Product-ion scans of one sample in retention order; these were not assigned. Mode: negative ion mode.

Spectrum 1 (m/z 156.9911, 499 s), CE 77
59.0140:100

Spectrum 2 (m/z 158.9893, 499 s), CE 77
59.0140:100 134.8547:7 68.0266:7 140.8697:6

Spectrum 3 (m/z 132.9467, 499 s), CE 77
59.0139:100 124.9908:53 117.8962:51

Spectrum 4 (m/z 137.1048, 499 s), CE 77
137.1049:100 93.0346:6 40.0403:5

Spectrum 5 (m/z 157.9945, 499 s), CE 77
59.0140:100 60.0175:93 57.9758:73 67.9321:37 62.0107:35

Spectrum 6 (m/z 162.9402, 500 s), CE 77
61.9885:100 118.9929:7 122.5041:7 45.3940:7 53.1727:7 113.3818:6 138.9702:6 118.4126:6

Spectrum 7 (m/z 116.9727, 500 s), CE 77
73.0296:100 99.0093:11

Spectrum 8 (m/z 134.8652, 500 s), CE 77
134.8657:100 92.0257:4 50.0423:3 52.9562:3

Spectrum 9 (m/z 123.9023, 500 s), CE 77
123.9022:100 47.7560:9 43.6369:8 57.0314:7 98.8421:7 71.5784:6

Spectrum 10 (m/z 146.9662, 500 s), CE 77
61.9885:100

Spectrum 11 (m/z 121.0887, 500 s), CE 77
121.0887:100 117.4400:8 113.2891:8 40.8676:8 51.4715:8

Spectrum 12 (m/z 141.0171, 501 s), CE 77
59.0140:100

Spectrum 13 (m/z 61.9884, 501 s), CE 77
61.9885:100 45.9936:8

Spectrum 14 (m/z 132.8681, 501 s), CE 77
132.8681:100 112.9836:3 118.9931:3 121.1439:3

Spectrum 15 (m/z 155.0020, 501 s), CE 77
114.5577:100 69.9804:84 78.5660:83 79.0344:79

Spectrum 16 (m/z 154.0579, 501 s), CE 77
47.9996:100 44.0866:14 69.6999:13 116.2168:12 120.1609:12

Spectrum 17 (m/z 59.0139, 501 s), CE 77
59.0140:100 55.0231:37

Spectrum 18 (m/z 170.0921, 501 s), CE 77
153.0661:100 170.0921:94 72.0091:47

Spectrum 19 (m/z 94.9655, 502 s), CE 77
94.9658:100 76.9703:56 50.3103:23 52.5264:22

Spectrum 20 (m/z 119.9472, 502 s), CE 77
61.9885:100 80.9239:9 57.9886:8

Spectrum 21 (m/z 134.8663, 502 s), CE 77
134.8657:100 92.0258:4

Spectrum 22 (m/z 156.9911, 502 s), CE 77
59.0139:100

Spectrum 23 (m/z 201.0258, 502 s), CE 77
59.0139:100 201.0256:5 157.0363:5

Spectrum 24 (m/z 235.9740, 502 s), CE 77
59.0140:100 138.7825:10 57.2266:10 96.7059:9

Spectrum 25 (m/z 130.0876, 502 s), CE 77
130.0876:100 41.3062:14 75.5068:13 94.7742:13 52.3380:11 58.4793:11 59.5061:11 59.6524:11

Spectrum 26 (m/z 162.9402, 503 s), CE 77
61.9885:100 46.9100:9 99.0698:9 60.0569:7

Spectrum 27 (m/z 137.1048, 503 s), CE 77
137.1049:100 93.0348:11 61.0836:6

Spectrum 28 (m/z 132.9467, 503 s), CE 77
55.9233:100 48.0781:95

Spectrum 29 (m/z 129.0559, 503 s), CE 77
129.0565:100 47.3297:63 121.4580:59 43.4152:57 62.3353:56 43.8717:53 42.7443:52 41.8978:51 50.0159:50

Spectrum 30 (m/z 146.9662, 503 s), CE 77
61.9885:100 45.9936:5

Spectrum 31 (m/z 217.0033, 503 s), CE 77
59.0139:100 174.9927:26 217.0039:8

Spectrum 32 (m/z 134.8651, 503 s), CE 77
134.8657:100 92.0256:4 73.9366:3 53.9249:2

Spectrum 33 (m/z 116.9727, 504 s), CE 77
73.0296:100 99.0092:10

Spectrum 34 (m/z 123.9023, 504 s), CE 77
123.9023:100 46.1737:7 112.9546:7 82.6846:7

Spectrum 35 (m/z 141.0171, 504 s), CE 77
59.0140:100

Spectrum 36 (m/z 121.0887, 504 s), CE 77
121.0887:100 115.9326:8 58.9713:7

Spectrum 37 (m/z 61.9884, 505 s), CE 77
61.9885:100 45.9935:7

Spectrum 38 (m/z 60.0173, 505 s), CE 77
60.0173:100

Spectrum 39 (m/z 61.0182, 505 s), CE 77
61.0182:100

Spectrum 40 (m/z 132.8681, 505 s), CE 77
132.8681:100 59.0139:3 75.0303:3

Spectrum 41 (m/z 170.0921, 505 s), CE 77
153.0657:100 170.0924:51 72.0096:41 132.6480:24 94.2610:21 84.4117:20 76.5047:20 83.1361:19 63.5504:18 91.2396:17

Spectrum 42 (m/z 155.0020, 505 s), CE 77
55.3684:100 140.8112:98 51.0811:92

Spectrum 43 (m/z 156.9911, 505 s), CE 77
59.0139:100

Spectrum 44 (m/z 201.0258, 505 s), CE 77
59.0139:100 201.0254:7 157.0364:6

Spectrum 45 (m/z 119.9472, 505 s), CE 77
61.9885:100 80.7032:8 43.3125:7 55.9615:7 83.6433:6

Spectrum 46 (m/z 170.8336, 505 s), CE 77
170.8336:100 117.3931:26 89.3795:22 56.5704:22 74.3924:22 84.2289:21 95.5185:21 111.3238:21 95.1349:21 87.1342:20

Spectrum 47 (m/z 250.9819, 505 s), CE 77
94.6324:100 65.8632:100 70.2142:98 82.4935:98

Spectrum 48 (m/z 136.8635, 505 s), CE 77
136.8631:100 94.9807:10 93.0350:10 93.0467:10 44.0438:8

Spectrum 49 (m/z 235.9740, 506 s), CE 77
59.0140:100 171.0175:9 86.1142:9

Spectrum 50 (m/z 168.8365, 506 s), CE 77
168.8364:100 85.6945:24 60.4463:23 124.1960:23 46.7545:20

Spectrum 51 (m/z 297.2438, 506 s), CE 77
297.2421:100 74.3409:23 210.6027:20 76.3262:20 88.2978:20 56.5386:19

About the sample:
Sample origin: Escherichia coli
MS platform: Thermo Orbitrap Exploris 240
This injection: time: 4 h; material: bacterial cell pellet; strain: clinical isolate; dose: 4x MIC
Study: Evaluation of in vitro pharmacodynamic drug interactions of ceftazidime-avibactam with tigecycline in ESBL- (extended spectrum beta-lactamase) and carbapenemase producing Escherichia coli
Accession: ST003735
